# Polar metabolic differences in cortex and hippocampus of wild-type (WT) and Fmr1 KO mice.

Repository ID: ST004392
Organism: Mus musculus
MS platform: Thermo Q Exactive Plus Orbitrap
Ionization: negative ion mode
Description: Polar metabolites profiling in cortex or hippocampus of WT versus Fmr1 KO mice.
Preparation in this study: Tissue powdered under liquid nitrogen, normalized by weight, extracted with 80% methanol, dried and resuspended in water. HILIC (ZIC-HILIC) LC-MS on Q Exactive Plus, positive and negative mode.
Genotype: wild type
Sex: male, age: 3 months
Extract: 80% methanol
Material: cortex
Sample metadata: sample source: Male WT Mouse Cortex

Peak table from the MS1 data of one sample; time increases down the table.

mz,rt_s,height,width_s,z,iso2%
228.089,2,1.2e5,3,-,-
237.089,2,1.1e5,3,-,-
243.100,2,9.7e4,3,-,-
230.104,2,7.6e4,3,-,-
241.084,2,7.5e4,3,-,-
242.105,2,6.6e4,3,-,-
232.084,2,6.2e4,3,-,-
252.100,2,5.8e4,3,-,-
224.094,2,6.8e4,4,-,-
226.073,2,5.8e4,4,-,-
223.073,2,5.6e4,4,-,-
227.105,9,5.3e4,4,-,-
185.046,9,4.5e4,16,-,-
257.115,9,3.8e4,4,-,-
196.903,12,3.7e4,32,-,-
148.051,14,4.2e5,29,-,-
122.035,14,3.0e5,16,-,-
143.107,14,2.6e5,7,-,-
147.067,14,2.5e5,31,-,-
95.024,14,1.5e5,13,-,-
149.046,14,1.5e5,35,-,-
99.019,14,1.4e5,13,-,-
125.034,14,1.4e5,15,-,-
202.073,14,1.3e5,28,-,-
161.046,14,1.2e5,15,-,-
161.082,14,1.0e5,29,-,-
184.062,14,9.7e4,29,-,-
212.094,14,9.6e4,16,-,-
214.073,14,9.5e4,16,-,-
174.078,14,8.7e4,16,-,-
164.046,14,8.4e4,29,-,-
120.019,14,8.2e4,28,-,-
135.030,14,8.1e4,13,-,-
201.078,14,8.0e4,31,-,-
94.003,14,7.6e4,13,-,-
127.050,14,6.9e4,13,-,-
191.057,14,6.4e4,16,-,-
230.104,14,6.4e4,3,-,-
140.045,14,6.2e4,25,-,-
98.035,14,6.0e4,13,-,-
205.072,14,5.8e4,12,-,-
158.035,14,5.6e4,36,-,-
162.030,14,5.5e4,15,-,-
176.082,14,5.5e4,16,-,-
176.057,14,5.0e4,15,-,-
203.057,14,5.0e4,15,-,-
149.035,14,4.1e4,19,-,-
95.060,14,4.1e4,9,-,-
199.062,14,3.9e4,15,-,-
218.068,14,3.8e4,13,-,-
82.028,15,3.9e5,13,-,-
150.066,15,3.1e5,35,-,-
175.062,15,2.0e5,28,-,-
137.035,15,1.4e5,16,-,-
133.059,15,8.7e4,28,-,-
204.088,15,6.5e4,13,-,-
160.062,15,6.2e4,25,-,-
169.051,15,6.2e4,15,-,-
132.019,15,5.4e4,16,-,-
147.030,15,5.2e4,25,-,-
177.041,15,4.2e4,13,-,-
251.105,15,4.1e4,10,-,-
82.040,18,2.8e5,32,-,-
104.024,18,5.6e4,25,-,-
84.027,18,4.5e4,15,-,-
158.054,18,3.8e4,25,-,-
153.030,20,3.6e4,23,-,-
143.107,24,2.7e5,13,-,-
82.028,28,4.1e5,18,-,-
107.024,28,2.2e5,6,-,-
123.019,28,9.4e4,34,-,-
174.066,28,9.3e4,22,-,-
200.057,28,6.7e4,10,-,-
142.040,28,6.3e4,13,-,-
146.054,28,5.3e4,12,-,-
243.100,28,5.1e4,15,-,-
179.056,28,5.1e4,7,-,-
176.046,28,5.0e4,31,-,-
185.046,28,5.0e4,12,-,-
239.105,28,4.8e4,18,-,-
148.062,28,4.6e4,12,-,-
172.070,28,4.6e4,12,-,-
229.084,28,4.5e4,3,-,-
117.045,28,4.4e4,35,-,-
224.094,28,4.4e4,8,-,-
187.073,28,4.2e4,10,-,-
218.104,28,4.1e4,10,-,-
252.100,28,3.6e4,18,-,-
123.055,30,3.1e5,18,-,-
124.050,30,2.5e5,32,-,-
110.035,30,1.7e5,12,-,-
188.057,30,6.8e4,12,-,-
117.020,30,5.1e4,10,-,-
133.051,31,3.0e5,7,-,-
110.043,31,6.5e4,32,-,-
211.073,31,5.8e4,31,-,-
199.073,31,5.4e4,9,-,-
122.071,31,5.3e4,10,-,-
143.035,31,4.8e4,22,-,-
197.083,31,4.3e4,10,-,-
201.089,31,4.3e4,9,-,-
88.039,33,2.0e5,35,-,-
115.029,33,4.4e4,28,-,-
199.062,33,3.7e4,19,-,-
90.008,39,2.3e5,16,-,-
225.089,40,8.5e4,18,1,-
228.089,40,7.4e4,6,-,-
237.089,40,5.4e4,12,-,-
143.107,43,2.6e5,13,-,-
237.089,48,4.6e4,3,-,-
91.029,49,4.1e5,9,1,-
225.089,49,6.4e4,4,-,-
147.030,49,4.3e4,6,-,-
143.107,52,2.5e5,6,-,-
225.089,53,5.5e4,3,-,-
121.028,56,2.7e5,39,-,-
232.924,56,3.9e4,51,-,-
131.035,58,4.2e5,13,-,-
105.045,58,3.9e5,15,-,-
143.107,58,2.9e5,7,1,-
136.050,58,2.7e5,15,-,-
116.927,58,1.8e5,13,-,-
213.089,58,1.2e5,13,-,-
161.082,58,9.4e4,13,-,-
201.077,58,8.7e4,13,-,-
156.056,58,8.2e4,12,-,-
89.013,58,8.1e4,13,-,-
190.073,58,7.9e4,12,-,-
196.062,58,6.8e4,13,-,-
146.054,58,5.3e4,7,-,-
211.073,58,5.2e4,10,-,-
147.030,58,5.1e4,6,-,-
159.030,58,5.0e4,15,-,-
199.062,58,4.9e4,7,-,-
230.104,58,4.7e4,3,-,-
182.046,58,4.3e4,6,-,-
158.035,58,4.2e4,7,-,-
148.062,58,4.1e4,6,-,-
142.040,58,4.1e4,9,-,-
226.073,58,4.0e4,4,-,-
162.030,58,3.9e4,12,-,-
170.046,58,3.8e4,10,-,-
134.071,61,9.4e4,22,-,-
184.062,61,9.1e4,13,-,-
165.077,61,8.2e4,16,-,-
138.030,61,7.7e4,7,-,-
191.057,61,7.5e4,12,-,-
204.088,61,5.6e4,6,-,-
176.057,61,4.5e4,15,-,-
132.019,61,4.1e4,7,-,-
205.072,61,3.7e4,6,-,-
176.046,61,3.6e4,10,-,-
88.039,63,1.8e5,29,-,-
188.939,63,4.1e4,54,-,-
122.966,63,3.7e4,66,-,-
157.051,65,3.8e5,13,-,-
90.008,65,3.0e5,49,-,-
159.067,65,2.9e5,13,-,-
186.078,65,2.8e5,13,-,-
150.066,65,2.8e5,12,-,-
122.035,65,2.7e5,13,-,-
147.067,65,2.5e5,16,-,-
110.035,65,1.7e5,16,-,-
172.062,65,1.6e5,13,-,-
146.035,65,1.5e5,13,-,-
149.046,65,1.5e5,16,-,-
160.051,65,1.3e5,13,-,-
225.089,65,1.1e5,3,-,-
152.046,65,9.8e4,13,-,-
216.089,65,9.5e4,13,-,-
158.071,65,9.1e4,12,-,-
135.030,65,8.8e4,10,-,-
135.067,65,8.5e4,13,-,-
164.046,65,8.1e4,13,-,-
214.073,65,8.1e4,13,-,-
162.078,65,8.0e4,13,-,-
212.094,65,8.0e4,13,-,-
150.030,65,7.4e4,13,-,-
174.078,65,7.1e4,13,-,-
191.093,65,6.3e4,16,-,-
228.089,65,6.3e4,3,-,-
120.019,65,6.0e4,16,-,-
169.051,65,5.9e4,10,-,-
200.057,65,5.8e4,15,-,-
140.045,65,5.6e4,13,-,-
237.089,65,5.1e4,4,-,-
224.094,65,5.0e4,3,1,-
155.035,65,5.0e4,10,-,-
135.019,65,4.6e4,12,-,-
172.051,65,4.3e4,12,-,-
203.057,65,4.1e4,10,-,-
143.035,65,4.1e4,13,-,-
242.104,65,4.0e4,3,-,-
255.100,65,4.0e4,7,-,-
117.045,65,4.0e4,4,-,-
229.084,65,4.0e4,3,-,-
185.046,65,3.9e4,10,-,-
122.071,65,3.8e4,15,-,-
149.054,65,3.8e4,10,-,-
124.050,71,2.4e5,6,-,-
114.018,71,1.3e5,22,-,-
116.024,71,1.1e5,9,-,-
225.089,71,8.8e4,3,-,-
97.039,71,7.7e4,9,-,-
134.046,71,7.6e4,77,-,-
138.030,71,7.5e4,9,-,-
120.019,71,7.2e4,9,-,-
104.024,71,5.5e4,7,-,-
84.027,71,5.2e4,7,-,-
178.061,71,5.1e4,9,-,-
243.100,71,5.0e4,3,-,-
241.084,71,4.1e4,4,-,-
135.019,71,3.8e4,7,-,-
134.071,74,1.2e5,9,-,-
105.045,75,3.9e5,38,-,-
225.089,75,1.0e5,4,1,-
200.093,75,9.7e4,22,-,-
133.059,75,8.8e4,22,-,-
135.055,75,8.5e4,20,-,-
165.077,75,8.0e4,9,-,-
164.082,75,7.8e4,10,-,-
228.089,75,6.4e4,4,-,-
239.105,75,5.2e4,7,-,-
169.051,75,5.0e4,4,-,-
110.023,75,4.2e4,20,-,-
115.029,75,4.1e4,7,-,-
122.071,75,4.0e4,13,-,-
158.035,82,4.5e4,7,-,-
778.516,84,1.7e5,13,1,-
833.520,84,1.4e5,12,-,-
804.532,84,1.4e5,13,1,-
465.304,84,1.0e5,10,-,-
882.528,84,9.6e4,10,-,-
881.519,84,8.6e4,9,-,-
809.514,84,8.0e4,13,-,-
820.526,84,5.5e4,13,-,-
856.512,84,4.9e4,7,-,-
89.618,84,4.7e4,12,-,-
821.543,84,4.6e4,10,-,-
191.057,84,4.6e4,10,-,-
781.480,84,4.2e4,6,-,-
886.604,84,4.1e4,9,-,-
878.498,84,3.9e4,6,-,-
909.550,84,3.7e4,9,-,-
797.535,84,3.6e4,6,-,-
786.530,85,4.0e5,12,1,-
760.515,85,3.9e5,12,1,18
810.531,85,3.7e5,12,1,-
473.283,85,2.4e5,8,1,4
92.727,85,2.2e5,12,-,-
747.519,85,2.1e5,15,1,16
832.515,85,1.4e5,10,-,-
98.396,85,1.1e5,12,-,-
415.753,85,8.2e4,12,2,-
746.514,85,7.5e4,13,-,-
816.576,85,6.4e4,10,-,-
721.504,85,5.6e4,10,-,-
92.726,85,5.5e4,10,-,-
98.508,85,5.0e4,13,-,-
905.624,85,3.9e4,10,-,-
392.761,86,2.0e5,9,2,-
379.753,86,1.9e5,10,2,-
404.761,86,1.4e5,9,2,-
418.777,86,1.4e5,10,2,-
589.365,86,5.5e4,11,2,-
838.563,87,2.8e5,13,1,-
860.594,87,6.9e4,13,-,-
362.714,87,6.6e4,6,-,-
814.561,87,4.3e4,7,-,-
407.784,87,3.6e4,13,2,-
393.769,87,4.1e5,12,2,-
340.203,88,1.6e5,23,-,-
690.905,88,1.5e5,10,2,-
85.827,88,7.8e4,6,-,-
225.089,88,6.9e4,12,-,-
722.511,88,4.6e4,13,-,-
477.226,88,3.7e4,14,-,-
862.610,90,2.1e5,15,1,22
906.636,90,1.6e5,17,1,-
766.542,90,1.6e5,13,1,-
850.574,90,1.1e5,13,1,-
774.545,90,7.7e4,12,1,-
904.620,90,6.7e4,16,-,-
750.546,90,6.5e4,10,-,-
775.953,90,6.2e4,7,-,-
673.482,90,5.6e4,30,-,-
427.322,90,5.6e4,20,1,-
691.908,90,5.3e4,12,2,-
482.254,90,3.7e5,16,2,-
468.239,90,8.0e4,14,1,-
890.640,91,3.7e5,16,1,16
878.605,91,3.2e5,16,1,26
785.949,91,2.5e5,10,2,-
85.772,91,2.2e5,9,-,-
85.827,91,1.8e5,7,-,-
802.440,91,1.6e5,9,2,-
820.571,91,1.5e5,10,1,-
748.930,91,1.5e5,12,2,-
794.555,91,1.5e5,12,1,-
757.917,91,1.2e5,14,2,-
791.589,91,9.4e4,12,1,-
497.242,91,8.5e4,12,2,-
85.883,91,7.6e4,9,-,-
733.905,91,7.3e4,7,-,-
81.658,91,5.5e4,6,-,-
85.770,91,5.3e4,7,-,-
104.334,91,5.0e4,7,-,-
481.750,91,4.5e4,14,-,-
81.714,91,4.4e4,6,-,-
149.009,91,4.2e4,10,-,-
283.251,91,4.8e4,13,-,-
952.498,93,1.9e5,12,2,-
937.476,93,1.3e5,12,2,-
104.278,93,5.8e4,12,-,-
307.195,93,5.3e4,22,1,-
255.100,93,4.1e4,6,-,-
255.246,93,5.4e4,6,-,-
644.503,93,4.3e4,36,-,-
836.452,94,1.3e5,7,2,-
557.300,94,1.2e5,17,1,-
410.238,94,1.1e5,23,1,-
255.222,94,6.3e4,3,-,-
279.164,94,6.0e4,15,-,-
311.296,94,5.6e4,26,-,-
468.740,94,3.8e4,17,-,-
390.268,94,6.9e4,20,1,-
91.029,95,4.1e5,22,-,-
134.035,95,3.8e5,9,-,-
122.035,95,2.5e5,7,-,-
362.237,95,1.8e5,19,-,-
239.059,95,1.5e5,22,-,-
138.066,95,1.3e5,9,-,-
93.008,95,1.2e5,7,-,-
202.073,95,1.1e5,7,-,-
119.024,95,1.0e5,7,-,-
183.067,95,8.7e4,20,-,-
135.055,95,8.7e4,9,-,-
150.030,95,8.2e4,6,-,-
811.912,95,8.1e4,7,2,-
158.046,95,7.2e4,20,-,-
214.073,95,6.4e4,7,-,-
337.133,95,5.8e4,16,-,-
353.200,95,5.5e4,23,-,-
227.105,95,3.6e4,7,-,-
509.289,96,3.0e5,19,1,-
555.273,96,1.8e5,19,1,5
309.174,96,9.6e4,19,1,-
507.273,96,6.6e4,16,1,-
255.247,96,6.3e4,13,-,-
313.079,96,5.6e4,19,-,-
299.149,96,5.5e4,20,-,-
625.320,96,5.2e4,12,3,-
148.051,97,3.9e5,10,-,-
136.050,97,3.2e5,9,-,-
82.040,97,2.6e5,9,-,-
107.024,97,2.3e5,9,-,-
107.043,97,2.1e5,9,-,-
81.044,97,2.1e5,14,-,-
124.050,97,2.1e5,7,-,-
531.273,97,1.8e5,16,1,-
96.055,97,1.3e5,7,-,-
212.094,97,8.8e4,9,-,-
200.093,97,8.3e4,7,-,-
221.154,97,6.5e4,42,-,-
481.259,97,6.0e4,11,-,-
295.137,97,5.8e4,13,-,-
407.257,97,4.9e4,23,-,-
229.749,97,4.5e4,6,-,-
309.153,97,4.5e4,16,-,-
600.976,97,3.9e4,10,-,-
610.645,97,1.9e5,10,3,-
285.271,97,1.3e5,25,-,-
319.228,97,8.3e4,17,-,-
388.253,97,4.8e4,22,1,-
363.241,97,4.4e4,17,-,-
917.729,98,2.8e5,7,3,-
924.484,98,2.4e5,11,2,-
229.498,98,2.4e5,10,-,-
229.372,98,2.1e5,11,-,-
110.035,98,2.0e5,9,-,-
114.018,98,2.0e5,7,-,-
919.060,98,1.7e5,10,-,-
86.023,98,1.5e5,7,-,-
918.131,98,1.5e5,6,-,-
99.019,98,1.3e5,7,-,-
327.233,98,1.3e5,18,1,-
95.024,98,1.3e5,9,-,-
108.055,98,1.2e5,9,-,-
111.055,98,1.1e5,7,-,-
327.180,98,8.6e4,20,-,-
96.008,98,8.4e4,9,-,-
100.039,98,6.2e4,7,-,-
103.669,98,6.1e4,7,-,-
307.158,98,5.8e4,17,-,-
139.050,98,5.5e4,7,-,-
511.305,98,4.6e4,23,-,-
602.307,98,4.2e4,9,-,-
300.263,98,3.8e4,16,-,-
337.205,98,3.6e4,26,-,-
620.995,99,1.3e5,12,-,-
